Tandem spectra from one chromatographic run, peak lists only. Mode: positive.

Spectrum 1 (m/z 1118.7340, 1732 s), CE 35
5–30 %: 633.5002 / 989.2634 / 1048.0959
> 30 %: 351.0515 / 721.2656 / 875.7164 / 909.2440 / 1056.4867 / 1070.4204 / 1097.1177

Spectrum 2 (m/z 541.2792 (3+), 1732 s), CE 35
≤ 5 %: 497.9644 / 525.0237
5–30 %: 491.3593 / 509.7100 / 525.8449 / 680.0574
> 30 %: 736.5622

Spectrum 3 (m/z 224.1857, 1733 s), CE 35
≤ 5 %: 107.8767 / 137.1002 / 202.9972 / 209.8198
5–30 %: 168.1139 / 183.0158 / 196.7637 / 215.1496
> 30 %: 206.9529 / 208.1743

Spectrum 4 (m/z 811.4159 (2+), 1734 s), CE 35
5–30 %: 666.4708 / 681.0900 / 722.9660 / 788.6047 / 794.0695 / 1164.4878 / 1165.4863 / 1222.4821
> 30 %: 680.2552 / 736.9409

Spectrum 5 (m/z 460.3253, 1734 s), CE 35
≤ 5 %: 424.2898
5–30 %: 298.1970
> 30 %: 262.2603 / 280.3200 / 442.2506

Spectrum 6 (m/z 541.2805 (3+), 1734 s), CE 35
≤ 5 %: 497.8144 / 525.1356 / 525.8640 / 582.7903 / 626.3125 / 737.4186
5–30 %: 491.3891 / 509.7382 / 680.0921
> 30 %: 736.4787

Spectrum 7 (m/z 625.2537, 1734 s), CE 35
≤ 5 %: 351.1329 / 395.2714 / 415.2595 / 593.3201
5–30 %: 325.0997 / 381.2645 / 413.3340 / 488.2410 / 607.2398
> 30 %: 462.1168

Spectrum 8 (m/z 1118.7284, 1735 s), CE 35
5–30 %: 730.7214 / 792.9106
> 30 %: 665.9545 / 682.4336 / 930.3114 / 965.2720 / 1034.6990 / 1086.4098

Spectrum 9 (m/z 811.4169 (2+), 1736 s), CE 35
5–30 %: 666.2054 / 722.7507 / 788.4983 / 793.5880 / 1066.4658 / 1164.6477 / 1165.5549
> 30 %: 680.3737 / 736.8088 / 737.4745

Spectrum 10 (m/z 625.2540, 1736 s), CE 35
≤ 5 %: 351.2206 / 381.2798 / 395.3963 / 415.2844 / 593.3769
5–30 %: 325.1998 / 413.2638 / 488.1585 / 607.3107
> 30 %: 462.1799

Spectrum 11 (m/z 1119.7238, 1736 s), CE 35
5–30 %: 378.2444 / 429.3165 / 1083.1569 / 1091.0920
> 30 %: 897.3535 / 957.3986 / 1059.6578 / 1091.9872 / 1092.7876 / 1101.6066

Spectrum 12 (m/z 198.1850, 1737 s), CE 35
5–30 %: 79.0573 / 128.1319 / 180.1495
> 30 %: 83.0979 / 93.1157 / 95.1091 / 100.1238 / 107.1172 / 111.1268 / 114.0898

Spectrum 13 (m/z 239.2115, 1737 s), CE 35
5–30 %: 123.1234 / 169.0482 / 204.2062
> 30 %: 133.1584 / 168.1333 / 194.9552 / 203.1093 / 212.1277 / 218.9970 / 221.1443

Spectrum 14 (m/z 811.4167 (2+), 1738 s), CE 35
5–30 %: 666.1486 / 680.9908 / 722.8077 / 737.4830 / 788.2736 / 788.9357 / 1164.5320 / 1165.5063
> 30 %: 680.2402 / 736.7604

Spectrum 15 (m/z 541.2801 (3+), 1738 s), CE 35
≤ 5 %: 497.6838 / 582.6032 / 626.3306 / 680.3862
5–30 %: 491.2734 / 509.6368 / 525.6196 / 679.7625
> 30 %: 736.2531 / 736.8817

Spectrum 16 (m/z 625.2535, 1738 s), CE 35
≤ 5 %: 307.1709 / 593.1624 / 608.3868
5–30 %: 325.1373 / 381.2720 / 395.3477 / 488.1858
> 30 %: 413.2309 / 462.1465 / 607.2676

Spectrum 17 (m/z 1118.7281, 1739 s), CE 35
5–30 %: 735.2938 / 944.3492 / 1046.1465
> 30 %: 660.5020 / 673.3500 / 697.4825 / 744.0729 / 1085.3430 / 1097.0688 / 1100.6825

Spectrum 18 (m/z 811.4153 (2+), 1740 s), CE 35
5–30 %: 666.2134 / 679.9580 / 722.9268 / 788.3974 / 789.2104 / 1165.4496 / 1222.4722
> 30 %: 680.6395 / 736.7594 / 737.5010

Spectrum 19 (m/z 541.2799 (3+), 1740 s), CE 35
≤ 5 %: 497.6386 / 525.5013 / 626.3160 / 680.0671 / 737.3832
5–30 %: 491.3472 / 509.7899
> 30 %: 736.5510

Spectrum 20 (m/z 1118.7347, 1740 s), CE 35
5–30 %: 505.5984 / 520.2192 / 682.5475 / 794.5216 / 945.2037 / 1099.9167
> 30 %: 941.5054 / 956.4730 / 979.6545 / 1005.4602

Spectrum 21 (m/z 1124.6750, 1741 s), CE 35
≤ 5 %: 1038.6145 / 1062.7769 / 1067.6311 / 1096.5990
5–30 %: 995.6824
> 30 %: 1066.1052 / 1066.7162 / 1106.5238

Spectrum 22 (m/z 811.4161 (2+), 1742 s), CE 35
5–30 %: 666.4481 / 680.9708 / 722.7938 / 737.5331 / 788.5089 / 793.6345 / 1165.4429 / 1222.5657
> 30 %: 680.2755 / 736.8221

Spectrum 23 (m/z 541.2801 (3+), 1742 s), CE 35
≤ 5 %: 497.7484 / 525.6361
5–30 %: 491.3539 / 509.7706 / 680.0388
> 30 %: 736.5693

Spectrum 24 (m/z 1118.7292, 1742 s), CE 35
5–30 %: 624.4059 / 647.8701 / 1042.9083
> 30 %: 324.3362 / 327.2674 / 854.4387 / 938.5116 / 986.6418 / 1058.0624 / 1100.2900

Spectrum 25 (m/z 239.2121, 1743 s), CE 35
> 30 %: 110.9423 / 133.0764 / 151.0964 / 167.0327 / 203.1346 / 204.0952 / 217.7746 / 219.2107 / 221.1197 / 222.1776

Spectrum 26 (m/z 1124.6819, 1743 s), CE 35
≤ 5 %: 864.5376 / 994.6654 / 1038.5415 / 1067.5771 / 1096.6897
5–30 %: 995.5820 / 1105.8088 / 1106.6202
> 30 %: 1065.6292 / 1066.6143

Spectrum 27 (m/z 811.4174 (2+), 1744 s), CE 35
5–30 %: 666.1854 / 679.7833 / 722.9302 / 788.5235 / 793.6921 / 1164.5330 / 1165.5370 / 1222.5491
> 30 %: 680.5048 / 736.9103

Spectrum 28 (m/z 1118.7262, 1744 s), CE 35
5–30 %: 1049.4431
> 30 %: 372.0621 / 606.5457 / 889.7794 / 895.9509 / 904.0858 / 1061.3102

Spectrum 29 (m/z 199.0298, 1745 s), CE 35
5–30 %: 125.0511 / 139.0121 / 181.1902
> 30 %: 81.0544 / 95.0300 / 97.0821 / 100.0595 / 111.1499 / 114.1004 / 121.1632

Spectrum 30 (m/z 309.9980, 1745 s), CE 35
≤ 5 %: 177.0465 / 244.9475
5–30 %: 202.0901 / 203.9727 / 209.0488 / 247.0412
> 30 %: 244.0128 / 246.0070 / 267.8877 / 281.9527

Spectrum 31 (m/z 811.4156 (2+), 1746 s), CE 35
5–30 %: 666.2520 / 680.9879 / 722.8274 / 737.4590 / 788.5483 / 1164.5320 / 1165.5215 / 1222.5834
> 30 %: 680.2234 / 736.7665

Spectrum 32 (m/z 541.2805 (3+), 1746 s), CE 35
≤ 5 %: 497.9157
5–30 %: 491.3585 / 509.7144 / 525.6230 / 680.0522
> 30 %: 736.4713

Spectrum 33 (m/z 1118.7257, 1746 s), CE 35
5–30 %: 421.2724 / 1100.8003
> 30 %: 482.8035 / 682.3969 / 794.2656 / 850.2098 / 956.3502 / 978.6455 / 989.2223 / 1074.7218

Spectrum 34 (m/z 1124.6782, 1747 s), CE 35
≤ 5 %: 864.5566 / 994.8284 / 1038.5598 / 1067.6636 / 1096.6045 / 1105.8337
5–30 %: 995.6289 / 1065.8188 / 1106.6040
> 30 %: 1066.6346

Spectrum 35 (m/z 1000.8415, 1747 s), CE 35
5–30 %: 622.8512
> 30 %: 560.2513 / 570.3359 / 738.8967 / 829.9601 / 837.5107 / 906.2279 / 954.5984 / 982.2678 / 985.7887

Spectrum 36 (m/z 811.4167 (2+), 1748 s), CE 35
5–30 %: 666.1650 / 680.9771 / 722.7589 / 788.3530 / 793.6549 / 1165.5059 / 1222.5061
> 30 %: 680.2657 / 736.7432 / 737.4860

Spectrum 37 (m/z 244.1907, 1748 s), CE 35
> 30 %: 226.1747

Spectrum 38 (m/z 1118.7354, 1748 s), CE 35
5–30 %: 485.4497 / 499.6819 / 666.3016
> 30 %: 440.7361 / 487.2120 / 682.4763 / 940.6360 / 1073.6284 / 1074.5667 / 1095.7712

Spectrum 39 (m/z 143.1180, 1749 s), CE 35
≤ 5 %: 71.0833 / 100.0163 / 115.0049 / 134.1024
5–30 %: 96.9914 / 101.9839
> 30 %: 125.0180

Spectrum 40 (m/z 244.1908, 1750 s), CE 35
> 30 %: 226.1579

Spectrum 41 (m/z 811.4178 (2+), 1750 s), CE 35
5–30 %: 666.2604 / 680.9662 / 722.9308 / 736.3445 / 788.5549 / 793.6926 / 1165.5103 / 1222.4912
> 30 %: 680.2717 / 736.9869

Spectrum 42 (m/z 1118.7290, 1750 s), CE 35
> 30 %: 420.3359 / 664.7173 / 875.3639 / 886.3059 / 1059.2874

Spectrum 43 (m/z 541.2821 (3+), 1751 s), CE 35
≤ 5 %: 497.7943 / 582.8101 / 680.0176 / 737.4073
5–30 %: 491.3626 / 509.7350 / 525.7605
> 30 %: 736.5307

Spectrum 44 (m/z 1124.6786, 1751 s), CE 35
≤ 5 %: 864.4854 / 994.6444 / 1038.6121 / 1067.6764 / 1096.6307
5–30 %: 995.6738
> 30 %: 1065.7964 / 1066.6406 / 1106.4943

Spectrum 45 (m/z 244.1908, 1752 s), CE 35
> 30 %: 226.1725

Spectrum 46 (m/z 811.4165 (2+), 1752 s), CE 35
5–30 %: 666.4634 / 680.9902 / 722.7905 / 788.3358 / 793.6168 / 1164.5228 / 1165.5071
> 30 %: 680.2147 / 736.7457 / 737.4741

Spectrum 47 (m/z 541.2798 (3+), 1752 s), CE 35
≤ 5 %: 497.9103 / 582.6813 / 737.4344
5–30 %: 491.3919 / 509.7151 / 525.6758 / 680.0359
> 30 %: 736.5097

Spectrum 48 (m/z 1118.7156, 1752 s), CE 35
5–30 %: 537.4151 / 956.6097 / 997.5215
> 30 %: 666.6255 / 806.2650 / 975.1144 / 989.7905 / 1100.5635

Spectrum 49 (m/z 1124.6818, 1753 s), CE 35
≤ 5 %: 1038.5962 / 1067.5906 / 1096.6506 / 1105.7278
5–30 %: 995.5372 / 1065.7725 / 1106.6448
> 30 %: 1066.6090

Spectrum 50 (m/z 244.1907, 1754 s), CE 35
> 30 %: 226.2194

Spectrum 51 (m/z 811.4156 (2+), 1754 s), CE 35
5–30 %: 666.5673 / 680.9680 / 723.1932 / 788.5129 / 793.6276 / 1164.5621 / 1165.5415
> 30 %: 680.2460 / 736.7527 / 737.4982

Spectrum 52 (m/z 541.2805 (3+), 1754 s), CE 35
≤ 5 %: 482.4407 / 626.3805
5–30 %: 491.3527 / 497.9407 / 509.7881 / 525.8179 / 582.8228 / 680.1236
> 30 %: 736.3367 / 737.0075

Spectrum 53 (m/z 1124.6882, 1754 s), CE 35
≤ 5 %: 864.5187 / 1038.7170 / 1067.6604 / 1096.7314
5–30 %: 995.6410 / 1065.7495 / 1106.6106
> 30 %: 1066.5587

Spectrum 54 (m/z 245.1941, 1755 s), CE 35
5–30 %: 170.0322 / 181.1355 / 201.1602 / 202.0732 / 203.0425 / 204.1363 / 213.0687 / 217.0972
> 30 %: 216.0648 / 227.2171

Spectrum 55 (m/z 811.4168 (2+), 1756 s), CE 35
5–30 %: 666.2958 / 679.7609 / 722.8929 / 788.3323 / 788.9494 / 793.6420 / 1165.4747
> 30 %: 680.4904 / 736.8095 / 737.5621

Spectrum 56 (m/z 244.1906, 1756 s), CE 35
> 30 %: 226.2115

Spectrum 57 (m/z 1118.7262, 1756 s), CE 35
> 30 %: 444.7357 / 646.1929 / 666.4929 / 711.3213 / 788.0017 / 875.8677 / 955.7726 / 987.6088 / 1058.5977 / 1061.3875

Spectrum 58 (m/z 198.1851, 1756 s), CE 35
5–30 %: 79.0788 / 125.0490 / 156.0982 / 181.2056
> 30 %: 83.1144 / 93.0299 / 95.1238 / 100.0470 / 111.1300 / 114.0112

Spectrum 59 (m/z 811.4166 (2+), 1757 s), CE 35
5–30 %: 666.4088 / 681.0947 / 723.1093 / 788.4806 / 1066.4396 / 1164.5471 / 1165.5305
> 30 %: 680.2852 / 736.7565 / 737.4921

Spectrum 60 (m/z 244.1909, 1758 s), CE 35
> 30 %: 226.1884

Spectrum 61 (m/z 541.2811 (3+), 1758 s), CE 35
≤ 5 %: 456.2111 / 497.8729 / 582.8293 / 680.0028 / 737.4265
5–30 %: 491.3848 / 509.8071 / 525.6469
> 30 %: 736.5529

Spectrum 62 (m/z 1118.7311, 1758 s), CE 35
5–30 %: 515.0859 / 666.5763 / 786.3408
> 30 %: 595.3304 / 1063.2687 / 1102.8993

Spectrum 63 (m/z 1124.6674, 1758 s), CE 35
≤ 5 %: 864.5392 / 899.5345 / 1038.6812 / 1067.6438 / 1096.7600
5–30 %: 995.6062 / 1065.7278
> 30 %: 1066.6035 / 1106.5153

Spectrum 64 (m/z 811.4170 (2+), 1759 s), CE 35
5–30 %: 666.1874 / 679.9240 / 723.1130 / 788.5087 / 793.6461 / 1066.5004 / 1164.4175 / 1165.5155
> 30 %: 680.5322 / 736.9246

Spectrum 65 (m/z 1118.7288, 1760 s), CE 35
5–30 %: 344.9743 / 485.2428 / 1029.6857 / 1030.7274
> 30 %: 588.2311 / 596.4862 / 666.4131 / 891.6519

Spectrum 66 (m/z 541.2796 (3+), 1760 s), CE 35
≤ 5 %: 582.7709 / 626.2502 / 679.7531 / 680.4329
5–30 %: 491.3451 / 497.8738 / 509.6883 / 525.6329
> 30 %: 736.5172

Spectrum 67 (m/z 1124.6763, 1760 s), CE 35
≤ 5 %: 994.5123 / 1038.6382 / 1067.5532 / 1096.6096
5–30 %: 995.5410 / 1065.5797 / 1105.7842 / 1106.7317
> 30 %: 1066.5844

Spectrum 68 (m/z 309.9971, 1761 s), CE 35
5–30 %: 176.9590 / 201.9568 / 204.0368 / 209.1934 / 244.0553 / 245.0860 / 247.1291
> 30 %: 246.0581 / 267.8959 / 281.9442

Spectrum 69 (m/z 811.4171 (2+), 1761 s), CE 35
5–30 %: 666.2520 / 679.8427 / 722.9351 / 788.6149 / 793.6500 / 1164.5577 / 1165.4948
> 30 %: 680.5150 / 736.7739 / 737.5762

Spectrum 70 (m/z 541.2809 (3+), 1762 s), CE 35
≤ 5 %: 497.9037 / 737.4572
5–30 %: 491.3275 / 509.7510 / 525.6435 / 680.0453
> 30 %: 736.4995

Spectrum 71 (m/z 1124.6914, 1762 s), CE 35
≤ 5 %: 1038.7137 / 1067.5867 / 1096.5439
5–30 %: 995.6252 / 1065.9105 / 1106.6014
> 30 %: 1066.6494

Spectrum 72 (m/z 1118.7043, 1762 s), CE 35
5–30 %: 872.2012
> 30 %: 681.3009 / 682.5225 / 827.3661 / 849.3717 / 956.4641 / 1102.5549

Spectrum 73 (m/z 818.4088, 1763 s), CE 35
5–30 %: 665.7842 / 744.2117 / 778.5088 / 800.8340
> 30 %: 680.0008 / 736.2956 / 736.9911 / 777.7495 / 786.3171 / 786.9295

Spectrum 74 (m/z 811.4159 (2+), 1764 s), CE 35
5–30 %: 666.2526 / 679.8068 / 723.0530 / 788.5462 / 1164.5044 / 1165.4824 / 1222.4912
> 30 %: 680.5386 / 736.7766 / 737.5715

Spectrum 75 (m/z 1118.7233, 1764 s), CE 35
5–30 %: 662.7165 / 666.2981 / 706.7145 / 973.0354
> 30 %: 785.3561 / 876.6619 / 963.2919 / 1070.4342 / 1073.1204 / 1100.6794

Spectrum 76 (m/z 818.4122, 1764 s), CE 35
5–30 %: 665.7785 / 722.5109 / 736.9455 / 744.1546 / 778.4909 / 801.4872
> 30 %: 680.0159 / 736.3224 / 777.7949 / 786.6306

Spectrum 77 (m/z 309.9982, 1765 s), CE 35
≤ 5 %: 208.1359
5–30 %: 177.0741 / 201.9311 / 203.9625 / 209.1523 / 244.1534 / 247.1362
> 30 %: 246.0860 / 267.9300 / 282.0317

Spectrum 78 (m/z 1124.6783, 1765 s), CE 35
≤ 5 %: 994.6338 / 1038.5786 / 1067.6475 / 1096.7302 / 1105.7058
5–30 %: 995.6387 / 1065.7031 / 1106.6555
> 30 %: 1066.5596

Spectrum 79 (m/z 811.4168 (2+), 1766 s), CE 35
5–30 %: 666.2578 / 681.0800 / 722.8280 / 728.0795 / 788.4003 / 1164.6699 / 1165.4971 / 1222.5425
> 30 %: 680.2503 / 736.9088

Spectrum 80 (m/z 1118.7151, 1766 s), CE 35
5–30 %: 649.4241 / 733.2156 / 858.3434 / 993.3119 / 1058.9447 / 1091.9402
> 30 %: 373.2963 / 740.8771 / 794.6696 / 1042.8661

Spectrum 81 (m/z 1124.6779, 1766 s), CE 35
≤ 5 %: 864.4985 / 1038.4827 / 1062.5356 / 1067.7495 / 1096.7399
5–30 %: 995.5701 / 1065.6731 / 1105.8365 / 1106.6621
> 30 %: 1066.6191

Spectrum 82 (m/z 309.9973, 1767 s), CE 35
≤ 5 %: 245.1000
5–30 %: 177.0459 / 202.0011 / 204.0168 / 209.1167 / 244.0992 / 247.0309
> 30 %: 246.0624 / 267.9195 / 282.0250

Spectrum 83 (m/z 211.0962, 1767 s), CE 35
> 30 %: 169.0572

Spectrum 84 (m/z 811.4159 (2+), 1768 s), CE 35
5–30 %: 666.5402 / 679.8441 / 722.7996 / 788.4380 / 793.6371 / 1066.4320 / 1165.4653
> 30 %: 680.4844 / 736.7750 / 737.5496

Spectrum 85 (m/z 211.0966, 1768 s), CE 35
> 30 %: 169.0389

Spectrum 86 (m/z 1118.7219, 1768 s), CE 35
5–30 %: 809.1964
> 30 %: 666.2130 / 667.3460 / 776.3532 / 938.3054 / 1042.6733

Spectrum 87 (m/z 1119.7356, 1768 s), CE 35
≤ 5 %: 728.0142 / 777.6092
5–30 %: 764.2827 / 1021.6892 / 1059.1952 / 1101.5317 / 1102.4642
> 30 %: 1105.6318

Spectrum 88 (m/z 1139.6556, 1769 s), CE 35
≤ 5 %: 1010.4673 / 1053.5820 / 1082.6951 / 1111.6196
> 30 %: 1081.5646 / 1121.5663

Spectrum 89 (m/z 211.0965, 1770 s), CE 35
> 30 %: 169.0278

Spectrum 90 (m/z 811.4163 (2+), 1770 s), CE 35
5–30 %: 666.3056 / 723.0214 / 737.5493 / 788.4282 / 789.0671 / 1164.5762 / 1165.5558 / 1222.5181
> 30 %: 680.3624 / 736.8528

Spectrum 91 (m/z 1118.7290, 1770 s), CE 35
5–30 %: 517.9982 / 697.4806 / 758.5601 / 956.2709 / 1027.9841 / 1075.6317 / 1101.0193
> 30 %: 707.3087 / 939.5824 / 1086.2908

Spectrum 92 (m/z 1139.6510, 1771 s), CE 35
≤ 5 %: 1010.5114 / 1053.5372 / 1082.4678 / 1111.6080
> 30 %: 1081.5780 / 1121.5692

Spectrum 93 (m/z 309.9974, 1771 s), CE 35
5–30 %: 177.0095 / 202.0469 / 203.9542 / 208.0738 / 209.1555 / 244.0069 / 247.0571
> 30 %: 246.0554 / 267.9100 / 281.9445

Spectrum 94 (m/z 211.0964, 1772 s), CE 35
> 30 %: 169.0341

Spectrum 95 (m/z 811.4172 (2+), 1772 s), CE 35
5–30 %: 666.5158 / 681.0192 / 722.9780 / 788.5724 / 794.0562 / 1164.4708 / 1165.5385 / 1222.5610
> 30 %: 680.2557 / 736.9420

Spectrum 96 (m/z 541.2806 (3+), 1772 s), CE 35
≤ 5 %: 497.6606
5–30 %: 491.3187 / 509.6599 / 525.7369 / 680.0115
> 30 %: 736.5299

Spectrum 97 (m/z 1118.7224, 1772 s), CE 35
5–30 %: 557.5800 / 663.3094 / 780.3331 / 956.2590 / 958.4126 / 1100.4978
> 30 %: 1067.3198 / 1099.0427

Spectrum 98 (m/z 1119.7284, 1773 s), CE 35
5–30 %: 607.2565 / 609.9762 / 744.2273 / 744.9747 / 889.3950 / 990.1451
> 30 %: 589.5881 / 777.4713 / 1072.2512 / 1101.9421

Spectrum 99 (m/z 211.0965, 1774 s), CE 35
> 30 %: 169.0556

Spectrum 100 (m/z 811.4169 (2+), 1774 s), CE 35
5–30 %: 666.2287 / 679.7843 / 722.8900 / 736.4589 / 788.3405 / 789.0815 / 1164.5950 / 1165.5720
> 30 %: 680.4838 / 737.1021

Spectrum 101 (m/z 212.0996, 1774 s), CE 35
5–30 %: 169.2054
> 30 %: 170.1296

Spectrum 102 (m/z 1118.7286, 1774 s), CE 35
5–30 %: 794.7025 / 1100.7322
> 30 %: 620.4286 / 741.9443 / 761.5551 / 986.1299 / 1055.4977 / 1061.5767 / 1076.0479 / 1099.8292

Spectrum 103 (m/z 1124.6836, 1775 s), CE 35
≤ 5 %: 864.5955 / 1038.5909 / 1067.4774 / 1096.7417
5–30 %: 995.5105 / 1106.5449
> 30 %: 1066.4758

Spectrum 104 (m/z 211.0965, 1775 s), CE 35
> 30 %: 169.0576

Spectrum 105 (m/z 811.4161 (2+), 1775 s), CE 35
5–30 %: 666.4082 / 723.0256 / 737.5584 / 788.5347 / 793.6266 / 1066.4749 / 1164.4823 / 1165.4602
> 30 %: 680.3611 / 736.8096

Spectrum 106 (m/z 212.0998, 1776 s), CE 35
5–30 %: 169.1222
> 30 %: 170.0608

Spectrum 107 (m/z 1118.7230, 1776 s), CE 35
5–30 %: 1101.4128
> 30 %: 756.7427 / 877.8054 / 1021.3665 / 1060.0894 / 1086.9773

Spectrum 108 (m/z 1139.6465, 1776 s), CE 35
≤ 5 %: 1053.5867 / 1082.5864 / 1111.6687
5–30 %: 1010.4658
> 30 %: 1081.5623 / 1121.5513

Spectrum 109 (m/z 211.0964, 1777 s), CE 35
> 30 %: 169.0694

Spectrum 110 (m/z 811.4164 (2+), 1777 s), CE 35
5–30 %: 666.2587 / 722.9766 / 727.9692 / 788.4622 / 793.7579 / 1066.5361 / 1164.4968 / 1165.5417
> 30 %: 680.3907 / 736.9357

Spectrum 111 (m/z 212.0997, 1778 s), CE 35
5–30 %: 169.1874
> 30 %: 170.1071

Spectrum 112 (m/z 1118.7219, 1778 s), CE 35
5–30 %: 624.7881 / 681.5301 / 923.7677
> 30 %: 1037.6743 / 1100.5271

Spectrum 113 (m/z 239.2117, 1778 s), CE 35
5–30 %: 88.0395 / 136.1475 / 168.2071
> 30 %: 125.0916 / 133.0771 / 193.1369 / 203.0774 / 221.0813 / 229.9610 / 230.7726

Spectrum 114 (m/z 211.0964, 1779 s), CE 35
> 30 %: 169.0724

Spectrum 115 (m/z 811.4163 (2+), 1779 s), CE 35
5–30 %: 666.1735 / 723.0054 / 728.1169 / 788.3201 / 1066.4458 / 1164.6072 / 1165.5701
> 30 %: 680.3769 / 736.7910 / 737.4843

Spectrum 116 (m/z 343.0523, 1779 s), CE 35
≤ 5 %: 192.1755 / 209.1647 / 236.0287 / 251.0328 / 324.3873
5–30 %: 226.0753 / 325.3205
> 30 %: 151.0502 / 268.0075 / 311.0201

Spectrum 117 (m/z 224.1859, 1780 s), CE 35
≤ 5 %: 178.2113 / 192.0863 / 193.0862 / 196.2462 / 197.0637 / 200.8779 / 210.0418
> 30 %: 182.9739 / 207.0502 / 208.0695

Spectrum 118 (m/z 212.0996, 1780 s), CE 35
5–30 %: 169.1484
> 30 %: 170.0856

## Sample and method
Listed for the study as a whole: Solanum lycopersicum, Solanum peruvianum, Solanum pennellii, Solanum galapagense
Instrument: LTQ-FT (Thermo Fisher Scientific)
Sample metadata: cultivar: LA0372; tissue: fruit; organism: Solanum peruvianum
Title: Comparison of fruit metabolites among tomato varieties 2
